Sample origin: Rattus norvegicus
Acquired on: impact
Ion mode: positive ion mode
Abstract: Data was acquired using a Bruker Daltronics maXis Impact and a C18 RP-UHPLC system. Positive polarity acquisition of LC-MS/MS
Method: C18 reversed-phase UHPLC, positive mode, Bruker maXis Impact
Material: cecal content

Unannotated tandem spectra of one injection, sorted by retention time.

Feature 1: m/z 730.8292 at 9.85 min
* 87.0434:41
* 89.0585:28
* 99.0792:41
* 115.0742:33
* 117.0905:100
* 133.0860:62
* 157.1201:47
* 175.1319:88
* 177.1115:30
* 233.1735:38
* 449.2652:27
* 727.4559:30
* 727.8005:43
* 728.4918:68

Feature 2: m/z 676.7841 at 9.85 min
* 87.0420:31
* 99.0788:38
* 115.0749:39
* 117.0904:100
* 133.0854:45
* 157.1221:45
* 175.1320:46
* 447.2868:30
* 563.3745:27
* 654.0964:40
* 654.4264:70
* 655.0969:28
* 673.0883:29
* 673.7647:28

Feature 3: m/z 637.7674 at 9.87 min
* 99.0798:37
* 117.0900:100
* 133.0853:68
* 175.1316:97
* 389.2474:40
* 419.2575:34
* 447.2888:41
* 505.3273:32
* 563.3734:33
* 593.3756:37
* 609.3786:33
* 634.7444:54
* 635.0854:32
* 635.4108:55

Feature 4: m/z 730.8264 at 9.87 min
* 87.0409:22
* 99.0790:53
* 115.0752:27
* 117.0903:100
* 133.0836:54
* 157.1224:42
* 166.0909:28
* 175.1323:47
* 177.1106:27
* 233.1715:40
* 727.1411:22
* 727.4558:38
* 727.8037:25
* 728.5067:24

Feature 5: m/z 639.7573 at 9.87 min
* 87.0426:5
* 89.0580:5
* 99.0803:5
* 117.0904:10
* 133.0868:6
* 151.0854:5
* 157.1222:8
* 175.1312:7
* 389.2469:8
* 425.2661:5
* 447.2895:6
* 505.3296:8
* 563.3753:4
* 639.7539:100

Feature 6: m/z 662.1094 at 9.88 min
* 103.0369:62
* 115.0747:48
* 117.0899:70
* 133.0814:58
* 157.1208:64
* 175.1307:88
* 233.1742:61
* 447.2559:51
* 447.2943:47
* 621.4042:47
* 639.4114:49
* 639.7542:100
* 658.7539:57
* 659.0820:63

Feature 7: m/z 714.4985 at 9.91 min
* 89.0587:35
* 99.0794:68
* 115.0728:53
* 117.0888:95
* 133.0842:83
* 157.1208:51
* 166.0896:34
* 175.1322:97
* 177.1096:43
* 563.3533:35
* 711.4515:34
* 712.1259:96
* 712.4564:100
* 712.7948:94

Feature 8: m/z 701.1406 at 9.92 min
* 99.0788:25
* 117.0902:50
* 133.0841:32
* 157.1216:32
* 175.1320:40
* 223.0611:47
* 285.0064:30
* 299.0586:53
* 355.0675:100
* 356.0696:31
* 359.0276:54
* 371.0972:34
* 429.0820:24
* 698.4514:26

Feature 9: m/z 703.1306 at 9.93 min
* 117.0898:15
* 133.0849:8
* 157.1209:6
* 175.1314:12
* 223.0617:17
* 285.0075:8
* 299.0592:14
* 355.0668:30
* 356.0643:9
* 357.0649:7
* 359.0241:16
* 429.0860:10
* 447.2768:6
* 703.1262:100

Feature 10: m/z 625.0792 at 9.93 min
* 477.9841:3
* 540.0013:11
* 558.0108:3
* 622.0225:100
* 623.0256:18
* 625.0793:12

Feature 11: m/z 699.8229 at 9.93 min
* 117.0903:57
* 133.0854:34
* 157.1217:36
* 175.1322:49
* 223.0619:59
* 285.0087:33
* 299.0583:50
* 355.0675:100
* 356.0677:29
* 359.0265:46
* 429.0848:29
* 447.2887:32
* 697.4497:36
* 697.7911:30

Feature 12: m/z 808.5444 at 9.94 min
* 117.0894:9
* 157.1196:5
* 175.1301:6
* 186.1236:4
* 233.1740:5
* 389.2457:4
* 433.2704:5
* 491.3134:6
* 505.3288:7
* 549.3566:4
* 607.3984:5
* 621.4122:4
* 665.4349:5
* 808.5462:100

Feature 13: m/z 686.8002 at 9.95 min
* 89.0596:46
* 99.0796:47
* 115.0743:41
* 117.0898:100
* 133.0848:69
* 157.1216:38
* 175.1325:53
* 177.1105:45
* 333.1843:32
* 391.2239:33
* 463.2834:31
* 681.4384:35
* 683.4377:52
* 683.7719:47

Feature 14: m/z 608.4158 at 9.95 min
* 87.0428:34
* 99.0797:42
* 117.0900:100
* 133.0850:36
* 157.1210:51
* 175.1324:62
* 389.2420:35
* 391.2291:33
* 433.2753:31
* 447.2874:44
* 449.2688:46
* 505.3315:52
* 563.3677:42
* 605.4018:41

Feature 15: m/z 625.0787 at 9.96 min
* 475.9874:2
* 477.9854:4
* 540.0002:11
* 558.0120:4
* 622.0226:100
* 623.0248:18
* 625.0769:15

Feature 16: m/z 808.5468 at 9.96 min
* 99.0798:5
* 117.0899:8
* 157.1213:4
* 175.1322:5
* 186.1246:4
* 433.2766:4
* 447.2866:4
* 491.3125:4
* 505.3296:5
* 563.3740:4
* 607.3992:6
* 621.4180:4
* 665.4447:4
* 808.5460:100

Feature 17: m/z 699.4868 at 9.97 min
* 99.0792:22
* 115.0745:25
* 117.0898:57
* 133.0836:28
* 157.1203:22
* 175.1315:32
* 223.0633:22
* 233.1725:23
* 299.0582:48
* 355.0674:75
* 359.0224:26
* 429.0844:24
* 697.4446:90
* 697.7803:100

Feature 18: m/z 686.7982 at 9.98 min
* 89.0586:30
* 99.0795:70
* 115.0734:42
* 117.0894:100
* 133.0852:75
* 157.1213:47
* 175.1311:46
* 177.1109:27
* 389.2403:28
* 391.2236:26
* 505.3296:26
* 607.3959:26
* 683.4470:46
* 683.7804:39

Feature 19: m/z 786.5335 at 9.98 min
* 117.0904:8
* 157.1032:5
* 157.1204:4
* 175.1312:7
* 186.1225:6
* 215.1432:4
* 389.2461:7
* 447.2891:9
* 505.3309:9
* 563.3719:7
* 621.4142:10
* 679.4546:6
* 737.4971:5
* 786.5328:100

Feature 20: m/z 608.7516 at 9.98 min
* 117.0899:90
* 175.1320:52
* 233.1726:37
* 313.1938:67
* 333.1880:36
* 389.2440:100
* 439.2777:47
* 447.2886:77
* 449.2728:38
* 497.3140:33
* 505.3252:69
* 563.3716:65
* 565.3520:50
* 605.7272:35

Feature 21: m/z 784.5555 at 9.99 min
* 117.0897:89
* 157.1199:50
* 175.1315:74
* 186.1227:49
* 389.2455:69
* 447.2870:69
* 505.3295:76
* 563.3698:72
* 621.4114:65
* 679.4526:58
* 780.8380:68
* 781.1705:100
* 781.5078:67
* 781.8466:50

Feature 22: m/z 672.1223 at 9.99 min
* 99.0796:59
* 117.0902:100
* 133.0850:93
* 157.1214:54
* 175.1303:57
* 233.1738:50
* 405.2403:49
* 410.2522:49
* 435.2527:53
* 463.2818:69
* 579.3629:54
* 668.7682:79
* 669.0989:87
* 669.4362:48

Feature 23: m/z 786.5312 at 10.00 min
* 117.0893:8
* 157.1033:4
* 157.1199:4
* 175.1314:4
* 186.1229:5
* 233.1723:4
* 389.2466:8
* 447.2878:10
* 505.3299:8
* 563.3696:8
* 621.4075:9
* 679.4522:7
* 737.4927:4
* 786.5321:100

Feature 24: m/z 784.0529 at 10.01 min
* 117.0891:82
* 157.1035:42
* 157.1202:51
* 175.1302:66
* 233.1711:49
* 389.2474:55
* 447.2872:80
* 505.3275:84
* 563.3704:55
* 621.4083:58
* 679.4535:43
* 780.8373:84
* 781.1733:100
* 781.5074:63

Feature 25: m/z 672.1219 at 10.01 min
* 87.0431:55
* 89.0595:51
* 99.0783:52
* 115.0739:63
* 117.0896:92
* 133.0845:100
* 157.1214:68
* 175.1320:88
* 177.1088:69
* 233.1719:63
* 447.2776:54
* 535.3437:48
* 668.7695:95
* 669.1000:97

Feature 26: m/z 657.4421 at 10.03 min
* 87.0423:46
* 89.0582:43
* 99.0795:39
* 115.0741:47
* 117.0888:100
* 133.0849:53
* 157.1197:40
* 175.1289:58
* 177.1088:39
* 463.2783:38
* 651.4154:42
* 654.0880:46
* 654.4190:84
* 654.7554:41

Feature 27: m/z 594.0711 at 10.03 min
* 117.0905:71
* 175.1315:56
* 310.3029:27
* 313.1968:25
* 389.2423:45
* 405.2421:28
* 417.2581:28
* 438.2810:28
* 447.2858:100
* 463.2741:34
* 505.3240:41
* 521.3218:27
* 563.3688:27
* 591.6193:24

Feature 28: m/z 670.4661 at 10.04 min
* 87.0419:20
* 89.0572:20
* 115.0734:19
* 117.0891:52
* 133.0834:35
* 175.1298:45
* 177.1089:20
* 389.2377:29
* 433.2690:23
* 447.2859:31
* 505.3197:30
* 668.0915:100
* 668.4250:94
* 668.7595:73

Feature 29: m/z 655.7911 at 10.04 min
* 87.0428:39
* 89.0575:44
* 115.0733:56
* 117.0886:100
* 133.0849:56
* 157.1188:45
* 175.1312:91
* 233.1718:48
* 389.2436:41
* 419.2568:48
* 447.2838:45
* 653.4110:47
* 653.7487:58
* 654.0898:67

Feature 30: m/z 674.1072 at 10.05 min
* 99.0785:10
* 115.0723:8
* 117.0885:14
* 133.0844:7
* 157.1191:6
* 175.1285:13
* 233.1686:6
* 389.2412:9
* 447.2797:15
* 476.2937:7
* 505.3214:6
* 563.3563:8
* 621.4055:6
* 674.1030:100

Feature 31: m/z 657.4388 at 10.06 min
* 89.0579:46
* 115.0730:40
* 117.0878:100
* 133.0833:59
* 157.1191:40
* 175.1288:59
* 233.1708:36
* 419.2515:37
* 447.2791:34
* 505.3207:32
* 563.3571:38
* 654.0809:39
* 654.4113:46
* 654.7473:35

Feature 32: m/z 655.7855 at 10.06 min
* 87.0427:39
* 99.0763:49
* 115.0725:62
* 117.0884:92
* 133.0836:48
* 175.1281:75
* 233.1698:35
* 433.2671:38
* 447.2802:55
* 563.3632:39
* 621.4048:34
* 653.4055:100
* 653.7427:75
* 654.0787:74

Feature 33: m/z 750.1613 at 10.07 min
* 87.0417:51
* 99.0765:44
* 117.0876:100
* 133.0816:51
* 144.0735:32
* 157.1180:48
* 166.0872:36
* 175.1300:89
* 177.1084:46
* 233.1680:38
* 419.2596:31
* 746.4646:44
* 746.8024:53
* 747.1384:51

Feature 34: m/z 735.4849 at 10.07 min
* 87.0416:27
* 99.0788:38
* 117.0881:100
* 133.0831:56
* 157.1203:53
* 175.1285:65
* 177.1080:33
* 233.1674:37
* 475.2952:27
* 667.4092:25
* 681.4194:27
* 725.4469:34
* 732.1237:42
* 732.4634:46

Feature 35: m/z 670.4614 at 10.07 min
* 87.0417:15
* 89.0577:14
* 115.0734:16
* 117.0884:29
* 133.0817:26
* 175.1278:32
* 389.2370:18
* 447.2739:27
* 505.3147:31
* 563.3593:14
* 621.3969:19
* 668.0878:100
* 668.4233:95
* 668.7531:55

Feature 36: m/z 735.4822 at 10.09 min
* 87.0411:38
* 89.0562:36
* 99.0771:54
* 115.0710:44
* 117.0885:100
* 133.0824:49
* 151.0827:27
* 157.1181:47
* 175.1279:68
* 177.1072:51
* 233.1707:37
* 725.4457:31
* 732.4657:60
* 732.7971:47

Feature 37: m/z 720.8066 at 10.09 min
* 89.0568:43
* 99.0765:46
* 115.0724:55
* 117.0885:100
* 133.0820:70
* 144.0745:35
* 157.1181:57
* 175.1277:76
* 177.1074:47
* 233.1680:56
* 717.4562:68
* 717.7888:97
* 718.1188:60
* 718.7935:35

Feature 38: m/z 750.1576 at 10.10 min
* 87.0409:47
* 89.0570:36
* 99.0767:65
* 115.0721:54
* 117.0878:100
* 133.0830:43
* 157.1181:43
* 175.1291:61
* 177.1105:26
* 233.1696:37
* 746.4673:99
* 746.8013:98
* 747.1370:75
* 747.4790:40

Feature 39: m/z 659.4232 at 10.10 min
* 99.0769:7
* 117.0872:13
* 133.0824:7
* 175.1285:9
* 177.1086:5
* 363.1891:5
* 389.2401:8
* 447.2846:10
* 483.2866:6
* 505.3134:6
* 563.3584:8
* 621.3983:5
* 653.3887:6
* 659.4209:100

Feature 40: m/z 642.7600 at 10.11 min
* 99.0768:41
* 117.0870:100
* 133.0814:43
* 175.1296:49
* 377.2006:33
* 389.2357:36
* 433.2597:34
* 435.2396:30
* 447.2805:54
* 505.3156:35
* 563.3606:34
* 607.3826:31
* 609.3619:40
* 621.3978:30

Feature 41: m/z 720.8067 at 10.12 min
* 99.0776:74
* 115.0730:44
* 117.0853:76
* 133.0827:92
* 175.1279:100
* 177.1055:69
* 233.1683:61
* 405.2363:47
* 454.2727:44
* 521.3085:46
* 637.3975:45
* 717.4537:82
* 717.7853:66
* 718.1212:67

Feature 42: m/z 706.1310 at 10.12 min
* 89.0571:24
* 99.0772:36
* 115.0721:22
* 117.0875:45
* 133.0819:34
* 157.1183:28
* 175.1280:49
* 177.1060:22
* 391.2186:26
* 637.3940:25
* 702.7795:48
* 703.1107:72
* 703.4404:45
* 706.1289:100

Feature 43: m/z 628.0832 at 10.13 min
* 99.0779:46
* 108.0836:37
* 117.0870:100
* 157.1172:52
* 175.1271:74
* 233.1638:41
* 389.2386:41
* 419.2502:50
* 447.2774:48
* 463.2721:44
* 505.3159:50
* 535.3250:39
* 621.3988:46
* 625.0656:54

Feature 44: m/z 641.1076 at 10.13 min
* 115.0716:38
* 117.0869:100
* 157.1002:39
* 175.1281:58
* 233.1679:37
* 377.2038:34
* 389.2379:65
* 447.2781:44
* 505.3192:54
* 551.3225:36
* 563.3555:44
* 621.3987:51
* 639.0674:63
* 639.4003:52

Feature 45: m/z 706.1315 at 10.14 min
* 87.0411:32
* 89.0575:32
* 99.0773:49
* 117.0872:100
* 133.0827:58
* 157.1194:32
* 175.1286:50
* 447.2824:29
* 681.4177:34
* 702.7787:37
* 703.1117:88
* 703.4432:37
* 703.7760:29
* 706.1286:89

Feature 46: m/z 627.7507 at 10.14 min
* 87.0416:57
* 115.0727:55
* 117.0869:100
* 157.1173:70
* 175.1264:70
* 233.1683:54
* 389.2373:59
* 391.2196:53
* 447.2781:66
* 491.3015:66
* 505.3182:85
* 563.3600:80
* 621.4059:60
* 625.0649:57

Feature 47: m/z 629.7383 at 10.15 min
* 89.0570:4
* 117.0881:8
* 133.0817:4
* 175.1273:5
* 313.1889:3
* 389.2386:6
* 410.2427:3
* 447.2782:6
* 505.3207:5
* 563.3582:4
* 607.3864:3
* 621.3983:4
* 628.1407:4
* 629.7368:100

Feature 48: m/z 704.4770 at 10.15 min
* 87.0407:42
* 89.0567:55
* 115.0722:47
* 117.0862:100
* 133.0810:73
* 157.1170:41
* 175.1280:66
* 233.1707:49
* 405.2288:39
* 419.2509:48
* 621.3947:43
* 702.1050:57
* 702.4449:63
* 702.7723:89

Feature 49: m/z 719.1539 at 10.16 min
* 87.0416:24
* 99.0763:16
* 115.0731:24
* 117.0873:44
* 133.0804:18
* 175.1276:32
* 177.1088:14
* 233.1679:23
* 389.2325:15
* 447.2735:15
* 491.3039:17
* 716.7816:92
* 717.1154:100
* 717.4514:66

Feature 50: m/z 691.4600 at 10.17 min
* 87.0420:41
* 89.0576:32
* 99.0766:33
* 115.0716:37
* 117.0880:97
* 133.0831:47
* 157.1184:40
* 175.1280:37
* 177.1082:32
* 233.1683:41
* 463.2709:36
* 688.1001:71
* 688.4368:100
* 688.7789:40

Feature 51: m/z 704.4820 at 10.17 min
* 89.0570:34
* 99.0768:43
* 115.0718:39
* 117.0877:92
* 133.0816:61
* 157.1182:57
* 175.1287:73
* 233.1699:50
* 389.2422:35
* 447.2804:40
* 505.3152:34
* 702.1072:70
* 702.4366:100
* 702.7786:82

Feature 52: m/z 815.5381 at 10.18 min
* 117.0875:9
* 157.1001:3
* 157.1189:4
* 175.1281:7
* 186.1199:6
* 233.1694:4
* 389.2419:7
* 447.2800:9
* 505.3201:9
* 563.3609:10
* 621.4000:8
* 679.4415:7
* 737.4805:5
* 815.5383:100

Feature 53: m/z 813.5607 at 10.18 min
* 99.0782:34
* 117.0878:100
* 157.0997:36
* 157.1183:45
* 175.1285:68
* 186.1208:43
* 233.1694:57
* 389.2414:57
* 447.2811:69
* 505.3202:65
* 563.3615:71
* 621.4009:56
* 679.4409:53
* 737.4746:42

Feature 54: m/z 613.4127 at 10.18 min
* 117.0878:97
* 133.0828:40
* 157.1174:50
* 175.1286:60
* 347.1933:49
* 389.2386:69
* 405.2363:50
* 419.2534:44
* 447.2778:100
* 463.2731:45
* 505.3167:53
* 563.3613:46
* 579.3524:46
* 610.3942:38

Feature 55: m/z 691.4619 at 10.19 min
* 87.0415:54
* 89.0582:50
* 99.0793:48
* 117.0891:100
* 133.0829:71
* 157.1190:66
* 175.1293:85
* 233.1692:51
* 405.2356:35
* 463.2761:38
* 681.4189:36
* 688.1076:57
* 688.4432:72
* 688.7720:36

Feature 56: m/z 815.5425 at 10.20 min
* 117.0887:9
* 157.1004:4
* 175.1288:6
* 186.1205:6
* 233.1701:4
* 389.2426:7
* 447.2826:10
* 505.3232:9
* 563.3666:9
* 621.4017:9
* 679.4435:9
* 737.4848:6
* 795.5264:4
* 815.5436:100

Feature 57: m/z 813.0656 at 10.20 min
* 115.0728:35
* 117.0884:100
* 157.1009:37
* 157.1186:41
* 175.1297:79
* 186.1211:47
* 233.1710:45
* 389.2424:58
* 447.2828:89
* 505.3236:96
* 563.3633:80
* 621.4018:75
* 679.4467:68
* 737.4859:48

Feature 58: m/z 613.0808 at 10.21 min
* 99.0781:33
* 115.0733:34
* 117.0886:70
* 157.1172:40
* 175.1289:67
* 347.1969:40
* 389.2422:49
* 405.2380:35
* 447.2844:100
* 463.2797:33
* 491.3062:34
* 505.3222:72
* 563.3653:50
* 579.3522:32

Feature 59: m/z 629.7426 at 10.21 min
* 117.0887:8
* 175.1305:6
* 233.1698:5
* 389.2435:6
* 391.2240:4
* 410.2481:6
* 439.2702:4
* 447.2827:10
* 505.3223:8
* 563.3654:7
* 565.3462:6
* 621.3954:4
* 623.3828:6
* 629.7410:100

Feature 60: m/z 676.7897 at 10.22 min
* 89.0585:48
* 99.0785:51
* 115.0739:37
* 117.0891:89
* 133.0836:63
* 157.1195:40
* 175.1309:64
* 233.1716:37
* 463.2777:40
* 535.3372:36
* 673.4342:67
* 673.7697:100
* 674.1027:71
* 674.4373:37

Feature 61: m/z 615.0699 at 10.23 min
* 117.0889:6
* 133.0836:3
* 157.1192:3
* 175.1309:4
* 388.2394:3
* 389.2442:5
* 405.2404:3
* 446.2762:3
* 447.2862:8
* 463.2820:3
* 505.3257:5
* 521.3216:3
* 563.3670:6
* 615.0691:100

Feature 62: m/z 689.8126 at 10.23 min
* 99.0791:19
* 115.0731:28
* 117.0884:51
* 133.0842:41
* 175.1302:51
* 233.1712:24
* 447.2817:30
* 491.3102:20
* 505.3202:25
* 563.3667:29
* 621.4101:24
* 687.4402:100
* 687.7736:87
* 688.1096:66

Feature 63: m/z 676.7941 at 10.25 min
* 87.0430:33
* 89.0581:32
* 99.0790:48
* 115.0751:41
* 117.0895:100
* 133.0838:55
* 157.1223:56
* 175.1315:81
* 233.1725:50
* 419.2546:32
* 477.2994:35
* 637.4058:36
* 673.4356:45
* 673.7725:72

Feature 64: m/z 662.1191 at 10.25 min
* 115.0734:33
* 117.0893:45
* 133.0849:34
* 175.1320:61
* 347.1988:32
* 405.2391:45
* 419.2579:42
* 447.2842:35
* 521.3250:35
* 651.4209:41
* 658.7617:85
* 659.0925:100
* 659.4343:55
* 659.7614:39

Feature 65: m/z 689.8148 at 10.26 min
* 89.0588:23
* 115.0743:27
* 117.0887:58
* 175.1314:35
* 349.1810:23
* 389.2421:30
* 447.2830:32
* 505.3241:22
* 563.3650:29
* 621.4054:24
* 679.4478:26
* 687.4433:91
* 687.7794:100
* 688.1127:77

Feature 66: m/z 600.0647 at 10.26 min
* 87.0416:3
* 117.0887:7
* 157.1204:3
* 175.1332:3
* 313.1941:3
* 389.2460:6
* 419.2555:4
* 424.2644:4
* 447.2891:8
* 477.3003:4
* 505.3280:6
* 535.3306:3
* 563.3719:4
* 600.0630:100

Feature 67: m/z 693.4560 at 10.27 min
* 99.0795:6
* 115.0739:6
* 117.0886:13
* 175.1315:10
* 233.1736:5
* 349.1812:5
* 380.2408:5
* 389.2412:9
* 447.2860:12
* 505.3229:11
* 563.3622:8
* 621.4062:7
* 679.4473:7
* 693.4548:100

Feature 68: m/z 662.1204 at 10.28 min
* 115.0740:53
* 117.0902:100
* 133.0841:60
* 175.1318:70
* 233.1728:45
* 405.2416:53
* 419.2602:53
* 463.2829:45
* 579.3694:43
* 593.3819:46
* 651.4216:42
* 658.7622:49
* 659.0999:71
* 659.4343:53

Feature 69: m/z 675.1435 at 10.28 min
* 99.0788:37
* 115.0747:43
* 117.0894:80
* 133.0854:42
* 157.1214:36
* 175.1325:60
* 389.2471:44
* 447.2889:46
* 454.2805:34
* 505.3284:52
* 563.3719:35
* 672.7685:74
* 673.1068:100
* 673.4398:97

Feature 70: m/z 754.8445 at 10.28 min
* 87.0429:39
* 89.0584:28
* 99.0788:57
* 117.0893:100
* 133.0844:35
* 157.1211:45
* 175.1319:51
* 177.1122:38
* 233.1734:32
* 741.4528:28
* 751.1443:39
* 751.4812:41
* 751.8297:42
* 754.8513:33

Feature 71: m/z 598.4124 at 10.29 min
* 117.0910:100
* 157.1217:34
* 175.1317:90
* 361.2176:41
* 366.2259:29
* 389.2468:79
* 419.2563:37
* 424.2693:41
* 447.2885:87
* 477.3056:37
* 505.3272:46
* 535.3317:29
* 563.3689:41
* 593.3838:41

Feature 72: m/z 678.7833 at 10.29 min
* 99.0790:6
* 117.0898:9
* 133.0846:5
* 175.1313:7
* 233.1726:5
* 363.1964:5
* 389.2481:7
* 447.2862:10
* 454.2808:6
* 505.3258:6
* 512.3211:5
* 563.3721:6
* 621.4109:6
* 678.7814:100

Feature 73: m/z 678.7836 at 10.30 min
* 99.0801:7
* 117.0902:12
* 133.0850:5
* 157.1206:7
* 175.1323:8
* 389.2477:7
* 396.2378:5
* 409.2661:5
* 447.2886:7
* 483.3042:5
* 505.3289:10
* 563.3681:6
* 621.4114:8
* 678.7818:100

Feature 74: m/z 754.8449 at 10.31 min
* 87.0430:40
* 99.0800:51
* 115.0747:42
* 117.0904:100
* 133.0850:59
* 157.1222:66
* 175.1311:80
* 177.1084:33
* 233.1723:34
* 549.3575:35
* 751.1530:74
* 751.4913:86
* 751.8198:61
* 754.8419:33

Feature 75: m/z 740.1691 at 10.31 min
* 87.0430:52
* 99.0791:57
* 115.0736:38
* 117.0900:100
* 133.0852:64
* 157.1217:68
* 175.1326:81
* 177.1126:36
* 233.1749:39
* 563.3681:32
* 736.8151:63
* 737.1462:88
* 737.4874:89
* 740.1660:67

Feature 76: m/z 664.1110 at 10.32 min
* 99.0804:5
* 117.0901:12
* 133.0834:5
* 157.1208:5
* 175.1309:8
* 389.2451:5
* 432.2679:6
* 438.2830:4
* 447.2881:9
* 461.2864:5
* 505.3344:7
* 563.3687:6
* 621.4106:5
* 664.1066:100

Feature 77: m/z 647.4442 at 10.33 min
* 87.0430:51
* 99.0793:39
* 115.0739:33
* 117.0891:100
* 175.1317:44
* 233.1743:30
* 389.2461:38
* 433.2748:33
* 447.2894:54
* 505.3279:33
* 535.3446:34
* 563.3730:32
* 621.4079:41
* 644.4261:57

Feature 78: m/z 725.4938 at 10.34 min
* 87.0436:33
* 99.0783:42
* 115.0748:38
* 117.0893:73
* 133.0852:45
* 157.1194:41
* 175.1317:52
* 177.1108:42
* 233.1712:36
* 637.4018:32
* 722.1412:59
* 722.4700:100
* 722.8066:50
* 725.4882:78

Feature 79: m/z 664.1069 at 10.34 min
* 99.0797:5
* 117.0907:10
* 133.0859:5
* 157.1193:7
* 175.1317:5
* 389.2477:8
* 432.2672:7
* 447.2883:9
* 461.2849:8
* 490.3083:5
* 505.3297:8
* 563.3724:7
* 621.4069:7
* 664.1077:100

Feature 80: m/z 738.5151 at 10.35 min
* 87.0434:24
* 99.0785:44
* 115.0738:21
* 117.0899:69
* 133.0847:28
* 157.1215:42
* 175.1313:52
* 233.1739:30
* 433.2733:20
* 447.2791:23
* 679.4521:21
* 736.1426:88
* 736.4794:100
* 736.8162:78

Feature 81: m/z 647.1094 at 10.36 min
* 87.0430:37
* 117.0900:100
* 157.1215:57
* 175.1316:83
* 233.1736:36
* 389.2491:32
* 391.2268:43
* 405.2403:33
* 433.2736:31
* 447.2871:59
* 449.2674:34
* 505.3302:57
* 563.3699:52
* 621.4073:41

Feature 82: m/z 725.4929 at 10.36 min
* 99.0795:57
* 115.0735:26
* 117.0897:100
* 133.0842:58
* 157.1214:32
* 175.1312:52
* 233.1709:32
* 405.2438:26
* 419.2558:27
* 468.2924:26
* 722.1364:61
* 722.4666:76
* 722.8081:37
* 725.4861:71

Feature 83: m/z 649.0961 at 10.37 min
* 99.0791:3
* 115.0738:3
* 117.0888:6
* 157.1201:3
* 175.1323:4
* 389.2471:5
* 410.2556:4
* 439.2716:3
* 447.2860:7
* 449.2648:3
* 505.3280:5
* 563.3729:4
* 621.4077:4
* 649.0966:100

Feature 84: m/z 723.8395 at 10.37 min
* 89.0599:34
* 99.0792:58
* 115.0732:34
* 117.0897:99
* 133.0840:43
* 157.1205:37
* 175.1312:75
* 233.1730:36
* 439.2732:31
* 447.2859:40
* 681.4349:31
* 721.4645:85
* 721.7998:66
* 722.1390:100

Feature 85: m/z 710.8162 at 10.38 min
* 99.0797:42
* 115.0741:37
* 117.0892:48
* 133.0855:39
* 175.1324:50
* 177.1116:25
* 391.2268:25
* 405.2413:30
* 681.4269:26
* 695.4440:31
* 707.4596:85
* 707.7961:100
* 708.1270:38
* 708.4623:29

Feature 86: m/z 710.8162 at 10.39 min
* 87.0424:34
* 99.0793:50
* 115.0743:45
* 117.0894:100
* 133.0843:49
* 157.1205:58
* 175.1312:84
* 233.1727:39
* 405.2371:37
* 507.3089:38
* 695.4515:36
* 707.4618:59
* 707.7964:97
* 708.1323:47

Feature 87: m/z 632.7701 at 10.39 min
* 99.0795:39
* 117.0896:100
* 133.0846:40
* 157.1212:57
* 175.1324:96
* 233.1727:41
* 389.2471:71
* 405.2410:54
* 447.2869:84
* 505.3295:87
* 521.3273:42
* 563.3722:69
* 621.4125:44
* 629.7454:39

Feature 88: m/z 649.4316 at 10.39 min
* 117.0898:7
* 175.1318:7
* 313.1959:5
* 389.2484:9
* 391.2239:6
* 410.2528:5
* 439.2751:5
* 447.2880:13
* 468.2963:8
* 505.3280:10
* 563.3688:8
* 621.4128:8
* 623.3939:5
* 649.4291:100

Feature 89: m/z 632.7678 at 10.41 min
* 117.0891:86
* 133.0842:40
* 157.1219:50
* 175.1310:60
* 313.1954:40
* 389.2469:56
* 405.2398:56
* 447.2898:100
* 463.2807:57
* 505.3261:77
* 521.3251:39
* 563.3682:67
* 579.3607:39
* 621.4116:67

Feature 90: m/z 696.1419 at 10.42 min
* 99.0792:35
* 115.0748:27
* 117.0894:65
* 133.0841:32
* 157.1206:24
* 175.1310:47
* 449.2690:27
* 477.2923:24
* 579.3655:27
* 651.4190:27
* 692.7855:66
* 693.1207:100
* 693.4547:58
* 693.7896:29

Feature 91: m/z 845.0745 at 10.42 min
* 117.0897:7
* 157.1028:4
* 175.1315:6
* 186.1227:5
* 389.2460:6
* 447.2881:7
* 505.3280:10
* 563.3687:9
* 621.4116:9
* 679.4513:8
* 737.4907:6
* 795.5320:4
* 843.5635:7
* 845.0745:100
